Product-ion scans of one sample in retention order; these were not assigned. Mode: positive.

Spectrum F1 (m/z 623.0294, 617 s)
over 15% | 540.010,623.030,477.988,558.021,289.937,455.982,475.991,393.978,620.491,413.973,351.958,415.964,270.987,331.958,125.991,248.977,266.933,245.937

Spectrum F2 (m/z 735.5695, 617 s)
over 15% | 142.937,617.507,618.506,733.562
up to 15% | 732.542,339.285,219.061,163.049,165.088,424.165,145.101,394.297,174.049,337.084,185.156,482.354,337.969,433.079

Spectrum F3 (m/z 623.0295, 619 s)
over 15% | 540.003,623.031,477.985,558.015,413.979,475.987,455.992,351.959,395.969,393.971,415.967
up to 15% | 478.988,287.953,331.957,269.936,620.503,541.005,353.959

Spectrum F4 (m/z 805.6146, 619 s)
over 15% | 805.621,142.937
up to 15% | 803.576,801.588,617.512,802.568,202.110,737.443,770.568,618.513,739.476,525.380,411.106,802.619,123.076,176.067,360.111,467.368

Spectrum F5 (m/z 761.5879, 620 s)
over 15% | 761.582,142.937,617.507,643.521
up to 15% | 759.580,618.510,310.289,135.973,281.246,644.531,311.296,184.887,284.086,183.100,757.559,225.109,273.161,628.975

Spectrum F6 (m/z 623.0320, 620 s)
over 15% | 540.008,623.024,477.990,393.970,455.984,558.019,475.997,415.976
up to 15% | 457.989,331.955,289.940,541.019,232.928,351.963,311.944,413.980,416.965,477.002

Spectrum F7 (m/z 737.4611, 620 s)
over 15% | 142.937,617.513,735.577,737.461,309.280
up to 15% | 618.516,643.527,277.230,299.120,172.036,643.498,373.273,525.264,622.930,311.059,437.337,329.268,280.114

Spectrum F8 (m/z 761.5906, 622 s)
over 15% | 142.939,761.599,643.533,617.522
up to 15% | 644.538,618.515,758.592,759.564,479.349,191.150,617.448,243.100,295.240,757.555,693.472,290.121,162.051,678.099

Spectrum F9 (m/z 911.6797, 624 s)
over 15% | 911.678
up to 15% | 310.283,303.239,255.241,97.068,311.291,258.028,309.286,164.927,373.185,327.165,284.271,216.923,679.028,281.245,113.093,363.083,553.099

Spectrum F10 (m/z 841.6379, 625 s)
over 15% | 841.635
up to 15% | 311.287,227.203,309.276,283.261,255.230,228.203,256.235,838.638,274.177,141.051,303.230,392.177,498.742,837.662,636.522,164.927,745.593

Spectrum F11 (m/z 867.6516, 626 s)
over 15% | 867.655
up to 15% | 309.286,303.227,282.259,311.297,255.229,310.282,161.142,226.954,256.235,134.113,369.190,257.237,638.976,611.415,300.975,594.562,176.140

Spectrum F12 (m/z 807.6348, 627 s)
over 15% | 807.632,142.941,805.632,523.366
up to 15% | 283.273,437.005,549.378,160.957,309.277,615.504,445.248,267.099,290.075,132.994,203.062,253.139,318.940,448.216

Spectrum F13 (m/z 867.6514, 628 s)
over 15% | 867.654
up to 15% | 309.279,256.237,255.234,311.290,310.283,281.247,283.267,564.458,284.273,478.008,303.236,797.601,158.966,215.088,647.388,745.081,547.255

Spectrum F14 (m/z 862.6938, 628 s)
over 15% | 255.231,309.279,283.264,281.247,256.235,226.947
up to 15% | 310.279,310.308,311.290,158.965,255.197,757.610,201.020,113.091,199.170,612.396,319.061,149.076

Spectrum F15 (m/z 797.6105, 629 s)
over 15% | 797.617
up to 15% | 283.266,227.186,227.212,255.221,284.269,256.206,135.973,213.153,164.919,171.058,204.058,283.221,303.242,570.386,794.690,256.251,229.185

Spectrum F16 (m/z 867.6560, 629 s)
over 15% | 867.651
up to 15% | 797.611,309.279,452.336,311.288,280.014,207.011,187.056,655.233,798.621,295.192,190.038,865.607,558.975,570.400,142.938,184.892,231.108

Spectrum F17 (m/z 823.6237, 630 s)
over 15% | 823.624
up to 15% | 283.264,255.231,311.294,310.284,256.230,257.139,284.262,567.388,309.280,437.429,176.066,241.124,149.092,142.936,183.066,142.062,282.248

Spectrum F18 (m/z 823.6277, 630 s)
over 15% | 823.625
up to 15% | 303.233,256.236,309.281,311.292,142.936,567.387,283.261,310.279,255.232,317.202,282.247,173.134,157.124,390.049,95.083,290.934,418.822

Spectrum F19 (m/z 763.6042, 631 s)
over 15% | 763.604,142.937,761.579
up to 15% | 283.260,617.505,618.514,479.326,645.561,643.520,480.320,311.294,644.549,147.997,254.142,610.590,365.287,391.179,423.160

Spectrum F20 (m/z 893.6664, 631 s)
over 15% | 282.259,295.149,326.277,376.872,500.172,722.340,286.109,325.237,807.975,202.993,664.414,790.398,188.045,284.267,662.428,282.218,401.056,164.925

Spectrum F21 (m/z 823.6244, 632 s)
over 15% | 823.624
up to 15% | 310.284,255.232,309.277,311.291,256.232,303.228,820.637,283.257,281.246

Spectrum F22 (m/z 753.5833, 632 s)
over 15% | 753.582
up to 15% | 283.264,615.489,142.938,751.590,256.232,255.232,101.071,751.640,245.051,589.481,213.151,750.572,149.128,478.359,256.091,443.236,221.133

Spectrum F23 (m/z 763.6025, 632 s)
over 15% | 763.601,142.937
up to 15% | 761.598,283.264,643.527,479.353,619.517,226.948,198.972,408.987,309.274,339.229,617.686,617.511,147.121,198.098,407.292,101.107

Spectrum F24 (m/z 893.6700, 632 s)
over 15% | 893.666
up to 15% | 310.281,283.263,176.065,215.128,611.414,770.500,265.132,325.286,142.937,891.052,266.047,311.294,602.378,215.987,397.017,474.995,876.025

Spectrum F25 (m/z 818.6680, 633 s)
over 15% | 309.278,255.231,283.261,281.247
up to 15% | 282.251,310.283,818.674,589.467,211.204,115.077,176.986,551.005,353.299,242.948,135.116,291.265,645.531,387.315

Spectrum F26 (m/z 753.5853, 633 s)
over 15% | 753.584
up to 15% | 283.264,255.229,284.263,615.498,142.938

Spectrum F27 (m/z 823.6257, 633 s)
over 15% | 823.626
up to 15% | 309.281,256.231,255.227,151.013,700.480,390.968,415.240,363.182,555.327,741.497,283.248,715.461,643.531,284.272,615.493,765.298,332.171

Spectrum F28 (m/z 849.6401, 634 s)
over 15% | 849.641
up to 15% | 309.278,281.251,282.252,301.110,226.952,283.254,205.035,318.970,459.209,280.192,451.307,217.042,461.236,847.047,260.109,616.471,512.164

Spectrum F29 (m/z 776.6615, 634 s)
over 15% | 256.238,227.197,309.278,255.234,283.259,284.270,311.292,337.309,281.242,323.268,280.892,310.284,202.006,271.245,151.150,376.745,207.060,342.985

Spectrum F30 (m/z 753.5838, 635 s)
over 15% | 753.585
up to 15% | 615.493,142.936,589.476,284.269,751.594,200.952,751.635,322.172,267.153,176.064,590.491,177.073,751.543,318.173

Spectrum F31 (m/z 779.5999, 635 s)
over 15% | 779.599
up to 15% | 311.290,255.234,283.264,615.501,303.223,713.535,315.182,310.257,327.243,577.483,298.176,648.592,648.522,777.672,511.019,615.165,239.948

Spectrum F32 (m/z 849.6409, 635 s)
over 15% | 849.642
up to 15% | 282.252,325.276,283.260,309.274,281.245,380.979,781.535,310.282,326.212,615.504,246.239,438.191,149.044,195.099,378.981,109.098,647.615

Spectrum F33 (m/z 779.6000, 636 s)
over 15% | 779.599
up to 15% | 255.231,309.278,283.263,497.341,256.232,281.248,162.055

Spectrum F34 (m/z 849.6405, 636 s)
over 15% | 849.641
up to 15% | 311.288,173.015,282.255,152.953,847.609,310.289,423.123,847.689,347.197,291.872,269.247,230.149,589.473,846.721,253.226,327.196,331.262

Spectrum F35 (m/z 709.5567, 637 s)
over 15% | 709.557
up to 15% | 551.329,283.262,607.405,495.269,496.267,664.454,641.504,439.211,663.457,137.132,255.229,552.317,480.220,601.293,384.885,256.231,274.119

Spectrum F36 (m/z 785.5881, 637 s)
over 15% | 785.589,781.606,645.543,782.616
up to 15% | 643.505,283.264,124.083,176.059,311.306,615.536,222.975,644.515,783.595,316.974,615.509,647.536,355.982,312.302

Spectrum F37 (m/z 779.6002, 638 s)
over 15% | 779.599
up to 15% | 283.264,310.280,309.273,495.349,158.914,416.011,548.947,177.092,777.624,648.248,284.123,131.066,460.300,460.852,417.338,280.201,281.254

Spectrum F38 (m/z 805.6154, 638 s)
over 15% | 805.618
up to 15% | 310.275,283.262,142.937,164.923,311.294,441.251,309.283,802.607,685.391,232.940,297.170,778.476,176.049,282.253,197.089,722.981,299.261

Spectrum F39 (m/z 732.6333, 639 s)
over 15% | 255.232,309.277,283.260,176.066,310.284,284.264,226.950,227.198,281.252,730.563
up to 15% | 177.109,148.936,158.969,617.411,254.203,307.266,181.087,277.100

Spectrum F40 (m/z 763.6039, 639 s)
over 15% | 763.604,142.939,645.544,761.586
up to 15% | 759.566,283.262,370.026,481.348,437.002,461.262,713.497,285.037,468.027,761.639,368.140,431.351,643.452,173.064

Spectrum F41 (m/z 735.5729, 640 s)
over 15% | 735.573
up to 15% | 142.939,311.288,255.231,283.260,303.229,309.280,617.498,256.231,216.922,189.129,733.553,109.102,135.007

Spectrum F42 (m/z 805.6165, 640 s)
over 15% | 805.615
up to 15% | 283.262,142.937,323.251,123.120,309.277,253.212,213.145,351.172,435.309,157.025,237.096,602.994,149.134,259.109,281.249,803.622,503.267

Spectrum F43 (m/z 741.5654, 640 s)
over 15% | 741.565,737.578,738.587
up to 15% | 739.578,309.276,142.938,643.530,311.292,174.943,646.543,618.518,470.324,225.048,494.502,539.357,645.552,273.075,607.489

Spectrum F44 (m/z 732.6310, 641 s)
over 15% | 255.235,309.276,283.264,310.280,281.250
up to 15% | 282.250,256.238,481.339,303.238,284.262,158.963,190.969,311.293,227.176,247.166,273.256,279.839,279.222

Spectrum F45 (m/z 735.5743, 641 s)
over 15% | 735.573
up to 15% | 142.938,309.279,311.301

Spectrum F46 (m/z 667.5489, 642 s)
over 15% | 665.528,667.545
up to 15% | 265.962,311.292,665.410,188.147,326.210,132.987,197.004,304.861,152.044,305.098,658.309,570.318,511.239,329.961,215.004,600.416

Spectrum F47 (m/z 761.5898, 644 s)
over 15% | 761.591
up to 15% | 142.938,311.292,309.274,283.257,160.948,643.530,312.285,181.959,645.536,132.100,719.025,95.048,759.574,284.840,107.966,173.139,618.504

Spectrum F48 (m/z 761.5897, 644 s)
over 15% | 761.591
up to 15% | 142.938,283.262,759.576,309.289,645.538,265.254,643.520,618.516,297.277,310.287,530.339,298.923,635.520,288.951,617.519,282.252,246.026

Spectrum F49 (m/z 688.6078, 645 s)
over 15% | 255.227,283.262,685.444,227.202,238.008,284.269,569.221,95.081,256.235,302.049,311.282,366.962
up to 15% | 323.151,621.382,641.379,515.272,175.037,277.185

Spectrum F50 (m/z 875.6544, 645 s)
over 15% | 875.659
up to 15% | 269.256,158.966,216.929,524.479,255.957,528.403,165.924,269.960,400.011,310.284,260.996,287.147,738.570,307.253,312.958,253.863,371.232

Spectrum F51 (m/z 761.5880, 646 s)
over 15% | 142.937,142.922,226.952,309.274,269.251,309.239,216.896,609.543,218.924,184.889,447.260,197.084,565.521,387.014,759.593,311.286,645.560,293.092

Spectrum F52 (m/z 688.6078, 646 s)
over 15% | 255.235,309.281,256.238,688.603,283.258,124.089,135.006,246.156,429.100,557.052,175.034,289.121,686.415,376.327,307.228,172.087,306.175,343.229

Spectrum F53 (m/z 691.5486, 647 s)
over 15% | 691.551
up to 15% | 255.229,311.293,203.103,176.061,284.291,186.956,626.928,95.086,689.573,311.263,161.098,437.320,284.267,330.970,421.286,499.367,437.204

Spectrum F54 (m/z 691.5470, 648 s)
over 15% | 691.549
up to 15% | 437.330,283.267,688.596,162.050,227.205,297.279,226.954,521.292,327.230,163.072,157.058,349.039,154.988,177.067,487.221,503.253,301.196

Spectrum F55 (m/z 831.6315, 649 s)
over 15% | 831.632
up to 15% | 765.523,164.922,307.267,142.932,311.293,765.473,283.267,297.121,181.085,195.109,510.797,275.268,226.943,260.118,184.894,137.127,308.269

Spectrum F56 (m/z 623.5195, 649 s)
over 15% | 623.522,540.008,477.998,413.977
up to 15% | 393.972,289.943,558.016,331.949,455.979,475.989,541.011,243.938,415.966,621.504,583.466,125.989,394.973,373.972

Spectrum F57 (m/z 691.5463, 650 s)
over 15% | 691.546
up to 15% | 689.603,688.592,230.053,407.191,688.433,409.294,297.271,581.370,583.483,361.008,603.437,361.170,338.297,583.451,418.098,176.063,459.023

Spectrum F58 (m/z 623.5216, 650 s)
over 15% | 623.521,621.503,540.005,558.010,477.995
up to 15% | 475.995,413.972,393.978,455.985,331.954,204.971,457.988,353.950,329.963,289.957,479.008,373.962,247.937

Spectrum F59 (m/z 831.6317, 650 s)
over 15% | 831.629,142.936
up to 15% | 309.278,199.101,155.066,671.414,269.248,164.920,478.333,765.496,766.486,162.049,309.183,645.539,767.507,132.098,255.088,312.193

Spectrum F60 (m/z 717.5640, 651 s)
over 15% | 717.568
up to 15% | 583.471,327.226,309.280,584.479,243.026,232.067,673.038,137.093,239.199,325.216,329.245,299.193,313.791,151.148,315.974,142.933,707.271

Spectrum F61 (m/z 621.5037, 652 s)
over 15% | 621.508,540.003
up to 15% | 477.986,475.993,558.015,455.985,289.944,393.974,391.975,265.941,541.014,457.970,415.969,245.936,478.999,202.970,349.953,394.956

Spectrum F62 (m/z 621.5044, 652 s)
over 15% | 621.506,540.003
up to 15% | 455.985,477.988,558.014,541.015,393.964,415.970,475.992,413.976,457.985,331.955,290.932,289.943,329.949,371.968,292.921,391.984

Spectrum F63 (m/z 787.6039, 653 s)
over 15% | 787.603
up to 15% | 645.543,583.475,646.548,368.171,269.243,156.009,785.595,312.302,422.964,283.258,307.253,308.281,413.227,603.320,617.511,471.224,386.195

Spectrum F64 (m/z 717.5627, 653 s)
over 15% | 717.560
up to 15% | 327.223,283.266,583.459,309.279,177.166,311.304,301.218,715.546,142.945,299.047,281.255,515.357,606.552,176.060,226.950,299.192,575.485

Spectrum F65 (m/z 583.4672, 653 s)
over 15% | 327.225,301.210,282.278,328.227,583.472
up to 15% | 299.304,299.193,97.100,302.213,277.102,212.010,558.003,552.492,283.284,513.372,173.012,183.094,172.039

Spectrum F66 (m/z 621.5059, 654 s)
over 15% | 621.502,540.008
up to 15% | 393.965,558.018,413.982,477.993,475.991,415.978,274.932,333.956,291.937,520.010,327.231,329.962,456.005,331.958,351.955,457.978

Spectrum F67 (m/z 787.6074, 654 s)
over 15% | 787.606
up to 15% | 646.544,645.542,311.291,327.237,301.216,785.587,382.212,309.274,423.313,233.114,308.252,211.075,200.852,651.448,719.434,583.471,205.125

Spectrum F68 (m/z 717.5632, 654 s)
over 15% | 717.559,327.229,283.263
up to 15% | 269.248,583.472,301.214,95.084,714.572,584.475,715.417,647.490,515.741,657.442,317.096,459.310,354.188,583.416,580.417

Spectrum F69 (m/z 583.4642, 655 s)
over 15% | 327.230,301.210,282.278,583.469,283.282,328.229,299.300
up to 15% | 299.199,329.238,283.261,134.995,188.032,345.047,281.300,302.212,541.150,390.127,256.018

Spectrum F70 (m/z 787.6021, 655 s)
over 15% | 787.601,645.543
up to 15% | 646.540,311.293,584.468,309.278,583.468,269.248,96.090,609.483,370.221,133.991,327.221,209.096,147.066,551.003,644.519,784.983

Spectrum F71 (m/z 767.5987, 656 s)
over 15% | 767.599,142.938
up to 15% | 765.607,645.541,764.620,415.277,646.554,763.611,765.483,109.100,554.938,221.080,765.560,483.368,262.146,311.289,307.265,176.071

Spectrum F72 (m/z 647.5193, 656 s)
over 15% | 647.517,327.230,583.469
up to 15% | 301.203,347.198,543.330,561.483,328.238,413.006,645.503,197.073,245.110,251.007,340.996,299.264,273.112,514.955,298.880

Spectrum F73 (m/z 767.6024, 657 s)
over 15% | 767.606,142.939,645.542,765.625
up to 15% | 764.607,765.492,765.683,317.037,646.566,144.938,539.330,412.984,159.141,283.261,379.992,351.975,387.808,646.472

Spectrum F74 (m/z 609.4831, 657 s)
over 15% | 327.227,328.231,176.066
up to 15% | 310.305,285.149,444.956,371.110,325.206,236.228,329.236,355.064,250.976,255.229,443.278,355.275,327.339,309.325

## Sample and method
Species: Actinomycetes
Project: T ISH SEVEN STRAIN MODELLING
Accession: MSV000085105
